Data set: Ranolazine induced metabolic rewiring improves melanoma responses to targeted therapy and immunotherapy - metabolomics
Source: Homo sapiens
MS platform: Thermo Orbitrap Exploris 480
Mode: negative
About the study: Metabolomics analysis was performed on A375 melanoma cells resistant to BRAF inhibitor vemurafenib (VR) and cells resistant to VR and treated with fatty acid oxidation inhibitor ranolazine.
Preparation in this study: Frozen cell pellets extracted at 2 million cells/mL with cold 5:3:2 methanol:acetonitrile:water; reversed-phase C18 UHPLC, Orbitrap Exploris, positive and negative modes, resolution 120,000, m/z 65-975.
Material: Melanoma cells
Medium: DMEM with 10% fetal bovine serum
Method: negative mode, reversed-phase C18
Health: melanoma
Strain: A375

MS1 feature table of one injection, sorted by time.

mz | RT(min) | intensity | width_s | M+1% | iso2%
343.267 | 2.20 | 6.2e5 | 16 | - | -
430.871 | 2.20 | 5.9e5 | 1 | - | -
257.212 | 2.20 | 4.9e5 | 2 | - | -
569.333 | 2.20 | 4.8e5 | 1 | 33 | -
417.268 | 2.20 | 4.6e5 | 14 | - | -
451.292 | 2.20 | 4.6e5 | 12 | - | -
474.879 | 2.20 | 4.2e5 | 1 | - | -
476.876 | 2.20 | 3.9e5 | 1 | - | -
426.877 | 2.20 | 3.3e5 | 2 | - | -
432.868 | 2.20 | 3.1e5 | 1 | - | -
318.905 | 2.20 | 3.0e5 | 1 | - | -
488.895 | 2.20 | 2.6e5 | 1 | - | -
521.182 | 2.20 | 2.5e5 | 1 | - | -
472.882 | 2.20 | 2.1e5 | 1 | - | -
507.166 | 2.20 | 2.0e5 | 1 | - | -
450.297 | 2.20 | 1.7e5 | 3 | - | -
493.866 | 2.20 | 1.7e5 | 1 | - | -
474.362 | 2.20 | 1.6e5 | 1 | - | -
329.233 | 2.20 | 1.6e5 | 4 | - | -
478.873 | 2.20 | 1.6e5 | 1 | - | -
316.908 | 2.20 | 1.5e5 | 2 | - | -
429.213 | 2.20 | 1.5e5 | 2 | - | -
490.892 | 2.20 | 1.5e5 | 1 | - | -
491.869 | 2.20 | 1.4e5 | 1 | - | -
466.847 | 2.20 | 1.4e5 | 1 | - | -
368.219 | 2.20 | 1.3e5 | 9 | - | -
309.207 | 2.20 | 1.1e5 | 9 | - | -
401.255 | 2.20 | 1.0e5 | 2 | - | -
320.902 | 2.20 | 9.7e4 | 1 | - | -
342.173 | 2.20 | 9.7e4 | 5 | - | -
427.201 | 2.20 | 9.0e4 | 11 | - | -
704.569 | 2.20 | 8.2e4 | 3 | - | -
551.362 | 2.20 | 7.8e4 | 3 | - | -
253.217 | 2.20 | 7.1e4 | 3 | - | -
269.249 | 2.20 | 7.0e4 | 5 | - | -
394.114 | 2.20 | 6.9e4 | 3 | - | -
78.919 | 2.20 | 6.6e4 | 2 | - | -
612.332 | 2.20 | 6.5e4 | 3 | - | -
391.270 | 2.20 | 7.4e5 | 2 | 26 | -
352.202 | 2.20 | 6.4e5 | 11 | - | -
403.252 | 2.20 | 5.5e5 | 12 | - | -
160.936 | 2.20 | 5.1e5 | 18 | - | -
339.236 | 2.20 | 4.7e5 | 14 | - | -
687.578 | 2.20 | 4.2e5 | 8 | - | -
407.283 | 2.20 | 4.0e5 | 8 | - | -
579.358 | 2.20 | 4.0e5 | 2 | - | -
357.247 | 2.20 | 3.2e5 | 18 | - | -
521.387 | 2.20 | 1.9e5 | 6 | - | -
421.281 | 2.20 | 1.9e5 | 2 | - | -
97.328 | 2.20 | 1.6e5 | 4 | - | -
361.278 | 2.20 | 1.6e5 | 23 | - | -
227.202 | 2.20 | 1.5e5 | 6 | - | -
420.153 | 2.20 | 1.4e5 | 7 | - | -
241.217 | 2.20 | 1.3e5 | 4 | - | -
93.824 | 2.20 | 1.2e5 | 2 | - | -
507.190 | 2.20 | 8.7e4 | 3 | - | -
470.243 | 2.20 | 8.5e4 | 2 | - | -
361.260 | 2.20 | 6.9e4 | 2 | - | -
911.565 | 2.20 | 6.6e4 | 4 | - | -
376.280 | 2.20 | 5.8e4 | 8 | - | -
136.892 | 2.21 | 6.5e5 | 12 | - | -
227.400 | 2.21 | 4.9e5 | 4 | - | -
225.150 | 2.21 | 2.5e5 | 3 | 20 | -
201.906 | 2.21 | 2.5e5 | 6 | - | -
135.895 | 2.21 | 2.5e5 | 3 | - | -
521.397 | 2.21 | 1.8e5 | 6 | - | -
343.249 | 2.21 | 1.5e5 | 1 | - | -
522.390 | 2.21 | 1.2e5 | 4 | - | -
307.200 | 2.21 | 1.1e5 | 17 | - | -
526.258 | 2.21 | 1.0e5 | 2 | - | -
699.892 | 2.21 | 9.1e4 | 2 | - | -
614.563 | 2.21 | 6.8e4 | 4 | - | -
671.466 | 2.21 | 5.5e4 | 3 | - | -
866.506 | 2.21 | 4.9e5 | 2 | - | -
119.947 | 2.21 | 2.3e5 | 16 | - | -
531.248 | 2.21 | 1.1e5 | 16 | - | -
315.254 | 2.22 | 4.2e5 | 3 | 27 | -
419.329 | 2.22 | 8.9e4 | 9 | - | -
359.244 | 2.22 | 7.8e4 | 5 | - | -
403.270 | 2.22 | 3.6e5 | 3 | 34 | -
91.021 | 2.22 | 3.3e5 | 2 | - | -
298.046 | 2.22 | 3.3e5 | 2 | - | -
359.084 | 2.22 | 2.8e5 | 2 | - | -
299.044 | 2.22 | 2.6e5 | 1 | - | -
349.055 | 2.22 | 2.2e5 | 1 | - | -
346.260 | 2.22 | 2.0e5 | 2 | - | -
332.244 | 2.22 | 1.8e5 | 1 | - | -
92.022 | 2.22 | 1.5e5 | 1 | - | -
268.098 | 2.22 | 1.3e5 | 1 | - | -
409.262 | 2.22 | 1.2e5 | 5 | - | -
121.944 | 2.22 | 9.4e4 | 14 | - | -
503.163 | 2.22 | 8.8e4 | 13 | - | -
347.262 | 2.22 | 8.8e4 | 5 | - | -
74.991 | 2.22 | 8.3e4 | 1 | - | -
144.923 | 2.22 | 7.2e4 | 6 | - | -
779.591 | 2.22 | 6.8e4 | 4 | - | -
427.190 | 2.22 | 5.5e4 | 3 | - | -
417.341 | 2.23 | 7.0e5 | 40 | - | -
449.295 | 2.23 | 5.8e5 | 12 | - | -
403.325 | 2.23 | 5.5e5 | 17 | - | -
